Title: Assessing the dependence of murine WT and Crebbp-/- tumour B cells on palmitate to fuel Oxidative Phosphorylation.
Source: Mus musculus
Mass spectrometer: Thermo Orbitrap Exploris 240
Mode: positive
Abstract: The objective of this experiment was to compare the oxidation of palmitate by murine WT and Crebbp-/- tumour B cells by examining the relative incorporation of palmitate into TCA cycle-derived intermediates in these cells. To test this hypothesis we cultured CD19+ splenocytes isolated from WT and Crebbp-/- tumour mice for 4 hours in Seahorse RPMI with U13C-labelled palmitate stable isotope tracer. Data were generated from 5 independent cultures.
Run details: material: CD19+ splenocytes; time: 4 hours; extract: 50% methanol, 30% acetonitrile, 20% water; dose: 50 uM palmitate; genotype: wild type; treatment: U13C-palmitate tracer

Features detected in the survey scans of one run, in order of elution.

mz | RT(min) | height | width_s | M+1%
622.358 | 15.15 | 8.7e4 | 6 | -
234.900 | 15.15 | 8.5e4 | 14 | -
217.105 | 15.15 | 8.4e4 | 11 | -
678.771 | 15.15 | 7.5e4 | 8 | -
582.340 | 15.15 | 6.4e4 | 5 | -
444.851 | 15.15 | 5.8e4 | 16 | -
842.804 | 15.17 | 1.0e6 | 9 | 17
592.805 | 15.17 | 8.7e5 | 11 | 10
811.804 | 15.17 | 8.1e5 | 12 | -
212.033 | 15.17 | 7.4e5 | 14 | 8
658.775 | 15.17 | 7.3e5 | 11 | -
601.848 | 15.17 | 5.2e5 | 9 | 14
789.822 | 15.17 | 4.9e5 | 9 | -
895.786 | 15.17 | 4.8e5 | 9 | -
831.813 | 15.17 | 4.3e5 | 10 | -
791.795 | 15.17 | 3.9e5 | 7 | -
749.803 | 15.17 | 3.3e5 | 9 | -
621.857 | 15.17 | 3.3e5 | 7 | -
420.867 | 15.17 | 3.1e5 | 12 | -
354.896 | 15.17 | 2.8e5 | 12 | -
559.856 | 15.17 | 2.7e5 | 11 | -
764.739 | 15.17 | 2.6e5 | 11 | -
833.785 | 15.17 | 2.6e5 | 9 | 38
166.975 | 15.17 | 2.5e5 | 15 | -
79.648 | 15.17 | 2.4e5 | 10 | -
875.777 | 15.17 | 2.2e5 | 7 | -
656.803 | 15.17 | 1.7e5 | 7 | -
561.829 | 15.17 | 1.4e5 | 9 | -
645.811 | 15.17 | 1.4e5 | 5 | -
252.025 | 15.17 | 1.3e5 | 16 | -
122.058 | 15.17 | 1.3e5 | 15 | -
602.349 | 15.17 | 1.2e5 | 12 | 58
748.332 | 15.17 | 1.2e5 | 12 | -
739.314 | 15.17 | 1.2e5 | 12 | -
790.323 | 15.17 | 1.0e5 | 10 | -
82.090 | 15.17 | 1.0e5 | 9 | -
700.798 | 15.17 | 9.2e4 | 8 | -
192.159 | 15.17 | 7.9e4 | 15 | -
77.644 | 15.17 | 7.5e4 | 10 | -
677.313 | 15.17 | 7.3e4 | 8 | -
226.936 | 15.17 | 7.2e4 | 15 | -
332.869 | 15.17 | 6.4e4 | 10 | -
84.314 | 15.17 | 5.1e4 | 7 | -
314.903 | 15.18 | 9.5e5 | 11 | -
674.839 | 15.18 | 9.2e5 | 9 | 12
769.812 | 15.18 | 8.8e5 | 11 | 14
643.839 | 15.18 | 8.7e5 | 9 | 8
760.794 | 15.18 | 7.7e5 | 9 | 12
442.901 | 15.18 | 7.7e5 | 11 | 7
862.813 | 15.18 | 7.5e5 | 11 | 18
398.885 | 15.18 | 5.8e5 | 11 | -
696.821 | 15.18 | 5.6e5 | 12 | -
780.803 | 15.18 | 5.4e5 | 10 | -
804.758 | 15.18 | 4.1e5 | 10 | -
665.821 | 15.18 | 4.0e5 | 10 | -
707.812 | 15.18 | 3.7e5 | 10 | -
873.804 | 15.18 | 3.6e5 | 9 | -
581.838 | 15.18 | 3.5e5 | 9 | -
728.324 | 15.18 | 2.9e5 | 6 | 63
801.314 | 15.18 | 2.8e5 | 11 | -
70.317 | 15.18 | 2.8e5 | 11 | -
528.856 | 15.18 | 2.4e5 | 7 | -
717.332 | 15.18 | 2.4e5 | 9 | -
539.847 | 15.18 | 2.4e5 | 10 | -
686.331 | 15.18 | 2.3e5 | 7 | -
675.341 | 15.18 | 1.9e5 | 7 | 58
72.759 | 15.18 | 1.9e5 | 9 | -
603.820 | 15.18 | 1.8e5 | 8 | -
826.740 | 15.18 | 1.7e5 | 12 | -
88.979 | 15.18 | 1.7e5 | 6 | -
687.803 | 15.18 | 1.7e5 | 12 | -
742.758 | 15.18 | 1.6e5 | 12 | -
771.785 | 15.18 | 1.6e5 | 10 | -
823.297 | 15.18 | 1.6e5 | 8 | 145
655.331 | 15.18 | 1.5e5 | 8 | -
697.323 | 15.18 | 1.5e5 | 10 | -
813.776 | 15.18 | 1.5e5 | 13 | -
781.306 | 15.18 | 1.4e5 | 12 | -
633.349 | 15.18 | 1.4e5 | 9 | -
664.350 | 15.18 | 1.3e5 | 8 | -
77.206 | 15.18 | 1.2e5 | 10 | -
497.856 | 15.18 | 1.1e5 | 8 | -
866.759 | 15.18 | 1.1e5 | 11 | -
85.221 | 15.18 | 9.9e4 | 7 | -
292.876 | 15.18 | 9.9e4 | 14 | -
317.916 | 15.18 | 9.7e4 | 12 | -
211.952 | 15.18 | 9.6e4 | 6 | -
517.865 | 15.18 | 9.5e4 | 8 | -
729.794 | 15.18 | 8.9e4 | 12 | -
613.341 | 15.18 | 8.9e4 | 8 | -
98.311 | 15.18 | 8.4e4 | 11 | -
834.287 | 15.18 | 8.3e4 | 9 | 120
79.725 | 15.18 | 8.1e4 | 7 | -
202.081 | 15.18 | 7.4e4 | 7 | -
866.733 | 15.18 | 6.7e4 | 13 | -
197.115 | 15.18 | 6.7e4 | 11 | -
251.944 | 15.18 | 6.1e4 | 8 | -
455.865 | 15.18 | 5.9e4 | 8 | -
720.776 | 15.20 | 6.0e5 | 10 | 11
782.776 | 15.20 | 5.3e5 | 11 | -
